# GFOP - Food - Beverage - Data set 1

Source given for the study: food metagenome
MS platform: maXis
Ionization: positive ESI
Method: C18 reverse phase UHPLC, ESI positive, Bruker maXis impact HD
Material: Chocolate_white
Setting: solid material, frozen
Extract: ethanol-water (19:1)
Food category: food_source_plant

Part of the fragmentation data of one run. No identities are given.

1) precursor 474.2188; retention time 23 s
86.096; 25
132.077; 21
132.101; 100
133.103; 10
145.049; 5
200.043; 4

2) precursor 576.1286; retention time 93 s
210.043; 26
228.055; 28
236.022; 40
254.032; 96
272.043; 38
327.100; 18
345.112; 27
397.069; 31
415.079; 100
416.083; 24

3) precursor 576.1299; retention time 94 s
210.042; 23
228.051; 36
236.023; 33
254.034; 93
255.034; 19
272.044; 30
345.112; 21
397.070; 31
398.073; 18
415.080; 100

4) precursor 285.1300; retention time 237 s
135.043; 10
143.049; 5
201.053; 21
225.086; 5
285.130; 100

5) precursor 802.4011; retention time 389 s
152.070; 22
188.091; 8
220.035; 13
337.274; 91
338.276; 19
538.293; 19
556.305; 100
557.307; 39
586.315; 17
604.327; 8

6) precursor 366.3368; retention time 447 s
95.086; 10
109.101; 4
307.264; 100
308.266; 29
366.338; 21

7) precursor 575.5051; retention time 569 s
107.087; 8
109.100; 17
123.116; 7
137.132; 8
161.130; 7
239.237; 12
263.236; 16
572.425; 21
573.424; 8
575.504; 100

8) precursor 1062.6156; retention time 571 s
152.070; 5
220.037; 14
448.121; 4
466.131; 8
597.489; 100
598.493; 42
599.492; 9
816.519; 17
817.523; 10
1062.617; 6

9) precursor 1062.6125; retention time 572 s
220.037; 15
466.131; 7
597.489; 100
598.491; 40
599.495; 10
816.518; 19
817.519; 11
1062.611; 7

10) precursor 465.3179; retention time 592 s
127.112; 20
242.286; 17
299.221; 39
321.201; 14
327.252; 34
465.322; 100

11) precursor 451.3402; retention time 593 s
451.261; 4
451.341; 100

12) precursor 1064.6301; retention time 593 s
152.070; 5
220.036; 14
466.132; 8
599.504; 100
600.508; 42
601.510; 9
818.533; 19
819.538; 9
1064.628; 8

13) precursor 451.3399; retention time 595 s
193.079; 5
451.339; 100

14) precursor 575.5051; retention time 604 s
81.068; 7
95.084; 13
109.100; 8
123.116; 16
137.129; 7
239.234; 12
263.236; 15
573.416; 10
573.488; 8
575.503; 100

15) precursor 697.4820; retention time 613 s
184.073; 84
262.251; 8
263.237; 11
337.272; 12
559.474; 12
560.478; 6
597.487; 13
599.504; 100
600.509; 28
601.506; 7

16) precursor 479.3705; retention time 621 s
479.278; 3
479.370; 100

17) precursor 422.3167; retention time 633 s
165.090; 10
203.104; 10
215.113; 5
217.123; 8
218.127; 6
243.139; 13
255.138; 7
269.157; 9
420.299; 9
422.320; 100

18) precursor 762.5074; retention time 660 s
120.965; 28
164.008; 100
439.223; 12
599.505; 42
600.508; 22
621.486; 65
622.490; 30
719.462; 45
720.465; 20
762.507; 80

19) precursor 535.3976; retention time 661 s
257.210; 8
262.254; 38
263.257; 10
271.189; 6
280.263; 7
282.281; 6
337.272; 11
425.360; 13
426.379; 7
535.399; 100

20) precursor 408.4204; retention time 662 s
138.128; 6
141.055; 6
156.136; 26
408.421; 100

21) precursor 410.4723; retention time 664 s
156.143; 5
408.419; 21
410.472; 100

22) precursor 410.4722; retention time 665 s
109.065; 3
156.138; 10
186.188; 5
242.248; 4
334.351; 7
390.412; 4
408.419; 59
410.471; 100

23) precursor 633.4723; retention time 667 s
183.177; 4
195.098; 9
319.220; 7
411.316; 5
433.295; 15
434.297; 4
439.377; 10
630.561; 4
631.490; 36
633.471; 100

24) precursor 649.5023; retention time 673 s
183.175; 5
209.115; 9
427.342; 8
439.380; 7
447.309; 12
449.325; 15
450.325; 5
461.360; 4
647.486; 75
649.502; 100

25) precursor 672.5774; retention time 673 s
184.073; 64
273.189; 60
319.223; 90
353.269; 48
355.287; 76
409.332; 100
423.303; 47
439.373; 45
445.293; 44
585.445; 82

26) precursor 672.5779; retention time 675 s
135.118; 34
184.077; 44
265.179; 34
319.226; 63
321.242; 47
353.291; 46
355.281; 100
407.317; 36
445.287; 38
585.434; 50

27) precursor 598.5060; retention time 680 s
155.141; 20
257.217; 13
263.243; 12
299.223; 100
353.267; 17
407.316; 50
435.353; 19
491.410; 78
492.408; 13
513.389; 15

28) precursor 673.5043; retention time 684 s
184.075; 8
291.193; 15
355.283; 6
383.315; 11
417.258; 7
547.474; 9
585.446; 11
671.492; 4
673.500; 100

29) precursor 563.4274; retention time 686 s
257.206; 9
335.221; 7
341.270; 9
369.299; 12
397.333; 13
425.362; 17
453.389; 9
475.377; 7
561.448; 48
563.430; 100

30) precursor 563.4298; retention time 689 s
155.139; 9
237.106; 4
285.208; 8
299.221; 12
369.300; 8
453.396; 17
454.393; 6
475.374; 4
561.451; 4
563.431; 100

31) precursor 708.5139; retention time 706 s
439.205; 12
495.266; 79
496.269; 24
551.330; 100
552.333; 41
607.392; 93
608.394; 44
609.398; 9
663.454; 93
664.459; 48

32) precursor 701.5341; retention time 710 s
319.224; 17
383.314; 19
384.316; 5
405.305; 5
407.318; 6
409.330; 8
575.507; 7
613.482; 8
699.514; 6
701.535; 100

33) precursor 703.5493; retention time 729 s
265.177; 2
293.210; 4
321.240; 13
383.320; 3
447.309; 6
503.372; 4
587.467; 2
615.499; 4
701.531; 4
703.550; 100

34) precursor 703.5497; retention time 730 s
237.146; 3
293.208; 4
321.240; 10
322.242; 3
383.315; 4
447.310; 5
503.371; 6
615.495; 3
701.535; 7
703.550; 100

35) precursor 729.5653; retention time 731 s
184.073; 3
293.207; 4
319.223; 4
321.242; 7
409.330; 4
411.345; 2
447.311; 8
641.512; 5
727.544; 14
729.567; 100

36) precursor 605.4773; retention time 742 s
183.174; 6
355.283; 7
377.270; 4
383.317; 13
405.301; 7
439.379; 7
461.360; 3
467.408; 6
489.395; 4
605.477; 100

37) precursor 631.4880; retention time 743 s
99.081; 6
327.254; 16
349.233; 15
383.313; 6
437.365; 9
467.413; 7
493.424; 8
494.423; 6
515.405; 13
631.496; 100

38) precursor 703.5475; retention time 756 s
265.179; 16
439.375; 4
440.382; 4
461.362; 5
503.373; 12
703.552; 100

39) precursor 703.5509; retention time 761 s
155.068; 3
237.145; 13
265.175; 9
467.413; 5
475.339; 6
503.366; 15
504.377; 4
599.508; 3
701.531; 4
703.549; 100

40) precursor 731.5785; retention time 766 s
293.212; 10
321.240; 12
503.372; 4
729.565; 39
731.580; 100

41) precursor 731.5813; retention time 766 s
184.074; 3
321.240; 7
411.341; 3
475.342; 4
531.402; 3
615.494; 3
729.482; 4
729.562; 19
731.581; 100
